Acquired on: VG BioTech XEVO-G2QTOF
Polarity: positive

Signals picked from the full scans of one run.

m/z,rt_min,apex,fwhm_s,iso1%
284.913,10.57,3.9e2,1,-
91.503,10.57,3.8e2,1,-
283.264,10.59,9.0e2,8,-
284.911,10.62,3.6e2,1,-
223.989,10.64,5.8e2,5,25
182.960,10.65,4.2e2,3,-
140.997,10.66,3.8e2,1,-
223.990,10.67,4.8e2,2,-
267.269,10.67,3.8e2,4,-
284.912,10.67,3.6e2,2,-
284.908,10.67,4.4e2,1,-
186.984,10.68,3.6e2,2,-
223.988,10.68,6.2e2,2,-
186.981,10.68,4.2e2,2,-
186.981,10.71,4.7e2,5,-
140.996,10.71,4.0e2,2,-
91.504,10.72,4.6e2,1,-
90.506,10.72,9.6e2,4,-
113.016,10.73,5.2e2,9,-
156.989,10.74,4.2e2,1,-
284.911,10.74,4.6e2,5,-
111.521,10.74,1.0e3,3,-
112.519,10.74,5.5e2,9,-
141.983,10.75,5.8e2,3,-
223.990,10.75,4.2e2,1,-
131.533,10.76,3.8e2,4,-
111.521,10.77,7.8e2,2,-
255.232,10.78,4.6e2,1,-
113.019,10.78,5.1e2,2,-
90.503,10.78,4.8e2,1,-
184.988,10.80,4.1e2,1,-
171.148,10.81,3.8e2,3,-
190.957,10.82,4.0e2,1,-
149.929,10.83,3.6e2,3,-
363.310,10.83,4.0e2,1,-
255.234,10.84,6.0e2,2,-
363.315,10.84,4.0e2,1,-
281.246,10.85,7.3e2,1,-
363.305,10.85,5.4e2,1,-
111.521,10.85,4.0e2,1,-
284.273,10.85,3.5e2,1,-
249.256,10.86,3.7e2,1,-
284.261,10.86,4.7e2,1,-
153.124,10.86,3.5e2,1,-
571.610,10.86,4.6e2,1,-
227.199,10.86,3.8e2,4,-
570.596,10.87,6.7e2,3,-
449.110,10.87,3.9e2,3,-
614.480,10.87,3.5e2,1,-
284.267,10.87,8.0e2,2,-
297.241,10.87,6.3e2,2,-
363.312,10.87,3.8e2,1,-
354.409,10.87,4.1e2,1,-
466.403,10.88,4.0e2,3,-
635.410,10.88,3.9e2,2,-
223.988,10.88,4.0e2,2,-
249.258,10.88,5.9e2,1,-
153.128,10.88,6.6e2,3,-
149.022,10.88,8.4e2,5,-
265.251,10.88,4.7e2,5,-
445.115,10.88,4.4e2,1,-
679.449,10.89,4.4e2,1,-
445.132,10.89,4.0e2,1,-
591.383,10.89,3.8e2,1,-
509.403,10.89,3.7e2,2,-
449.108,10.89,3.7e2,1,-
163.038,10.89,3.6e2,4,-
767.503,10.89,4.1e2,1,33
465.378,10.89,4.1e2,3,-
149.026,10.89,5.7e2,1,-
279.233,10.89,5.7e2,3,-
614.483,10.89,4.2e2,1,-
503.340,10.90,4.2e2,1,-
297.238,10.90,5.3e2,2,-
422.383,10.90,5.2e2,5,-
702.544,10.90,4.9e2,1,45
299.258,10.90,4.1e2,3,-
354.411,10.90,5.3e2,2,-
526.436,10.90,5.2e2,1,-
702.534,10.90,5.8e2,4,-
723.464,10.90,4.1e2,3,-
249.257,10.91,7.1e2,4,-
658.500,10.91,4.0e2,3,-
767.488,10.91,3.7e2,3,-
338.343,10.93,4.8e2,2,-
679.451,10.93,4.3e2,4,-
352.322,10.93,9.9e2,2,21
255.229,10.93,5.6e2,3,-
421.349,10.93,5.5e2,2,-
255.235,10.93,5.5e2,3,-
333.297,10.93,5.4e2,2,-
279.233,10.93,5.6e2,4,-
459.306,10.93,5.4e2,3,-
438.382,10.94,5.2e2,1,-
658.524,10.94,3.5e2,1,-
153.126,10.94,3.9e2,3,-
658.511,10.94,4.7e2,6,-
207.156,10.94,3.7e2,1,-
377.334,10.94,5.7e2,1,-
438.370,10.94,4.4e2,1,-
